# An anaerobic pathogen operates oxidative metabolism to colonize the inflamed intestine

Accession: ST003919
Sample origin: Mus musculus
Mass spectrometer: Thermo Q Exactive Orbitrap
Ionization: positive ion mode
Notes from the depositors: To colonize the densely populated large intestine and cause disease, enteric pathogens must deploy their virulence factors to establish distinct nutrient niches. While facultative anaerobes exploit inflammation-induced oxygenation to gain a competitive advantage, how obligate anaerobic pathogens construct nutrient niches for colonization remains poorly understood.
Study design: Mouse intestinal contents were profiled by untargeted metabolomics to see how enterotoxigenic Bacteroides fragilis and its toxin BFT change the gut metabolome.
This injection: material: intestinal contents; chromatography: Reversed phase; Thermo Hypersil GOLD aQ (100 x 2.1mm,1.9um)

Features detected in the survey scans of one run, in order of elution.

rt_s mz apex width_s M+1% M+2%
66 215.103 1.5e6 3 - -
66 140.082 1.4e6 2 - -
66 240.108 1.1e6 5 - -
66 197.056 8.2e5 5 - -
66 314.109 7.8e6 3 13 -
66 138.055 4.3e6 3 10 -
66 114.091 4.3e6 2 - -
66 339.176 3.8e6 2 14 21
66 190.107 2.5e6 3 - -
66 175.108 2.5e6 3 - -
66 260.124 1.6e6 6 - -
66 301.143 1.5e6 1 - -
66 222.054 1.4e6 3 - -
66 170.081 1.4e6 2 - -
66 231.145 1.3e6 2 - -
66 317.109 1.1e6 3 - -
66 356.182 8.7e5 3 - -
66 223.081 8.1e5 4 - -
67 242.114 3.4e6 6 14 -
67 242.102 1.0e6 3 - -
67 216.098 3.5e6 4 9 -
67 176.128 3.3e6 2 - -
67 154.050 2.9e6 3 - -
67 255.145 1.9e6 2 - -
67 206.165 1.5e6 2 - -
67 83.050 1.4e6 2 - -
67 82.066 7.4e5 2 - -
67 170.093 2.5e6 2 - -
67 342.140 2.1e6 4 14 -
67 217.118 1.4e6 3 - -
67 344.156 1.2e6 4 - -
67 334.161 1.1e6 5 - -
67 298.103 1.0e6 3 - -
67 273.156 9.3e5 2 - -
67 379.182 7.9e5 3 - -
67 338.182 7.4e5 2 - -
67 238.119 7.2e5 3 - -
67 383.229 6.3e6 2 19 -
67 192.118 3.1e6 3 18 -
67 204.033 2.2e6 3 - -
67 241.130 1.7e6 3 - -
67 285.108 1.5e6 2 - -
67 242.096 1.1e6 4 - -
67 374.240 8.6e5 3 - -
67 404.251 8.6e5 3 - -
67 269.136 8.3e5 2 - -
68 174.076 5.3e6 5 9 -
68 124.039 4.8e6 3 8 -
68 277.103 2.8e6 6 11 -
68 184.061 2.5e6 3 - -
68 263.124 2.4e6 4 - -
68 158.093 2.0e6 3 - -
68 286.140 2.0e6 3 19 -
68 294.118 1.8e6 3 - -
68 136.062 1.3e6 2 - -
68 330.140 1.2e6 5 - -
68 248.124 1.0e6 4 - -
68 232.129 9.8e5 6 - -
68 305.146 9.6e5 6 - -
68 180.077 8.0e5 2 - -
68 392.203 7.2e5 3 - -
68 128.071 8.6e6 3 6 -
68 184.072 7.7e6 3 8 -
68 152.057 7.4e6 2 7 -
68 259.104 3.0e6 4 12 -
68 233.113 2.6e6 4 13 -
68 172.108 1.0e6 3 - -
68 269.161 1.0e6 3 - -
68 187.624 1.0e6 4 - -
68 231.170 8.9e5 2 - -
68 220.118 8.3e5 3 - -
68 278.123 7.9e5 4 - -
68 204.044 7.4e5 2 - -
68 245.077 4.3e6 3 9 -
68 187.108 3.2e6 2 - -
68 206.102 2.0e6 9 - -
68 168.033 1.1e6 3 - -
68 95.061 9.4e5 3 - -
68 307.150 6.2e6 3 14 -
68 123.055 3.7e6 2 - -
68 252.171 2.2e6 2 18 -
68 222.087 1.5e6 3 - -
68 312.083 1.0e6 3 - -
68 125.071 7.9e5 4 - -
69 260.197 6.9e6 4 13 -
69 332.156 4.4e6 2 16 -
69 246.181 2.8e6 2 11 -
69 217.130 2.7e6 2 - -
69 296.099 2.1e6 3 - -
69 368.155 1.2e6 3 - -
69 172.097 8.6e5 4 - -
69 306.130 8.5e5 4 - -
69 432.172 8.3e5 6 - -
69 277.140 5.4e6 3 11 -
69 130.602 4.8e6 3 - -
69 174.088 3.9e6 2 7 -
69 264.071 2.7e6 5 - -
69 210.097 1.6e6 4 - -
69 217.155 1.4e6 2 - -
69 284.099 2.9e6 2 - -
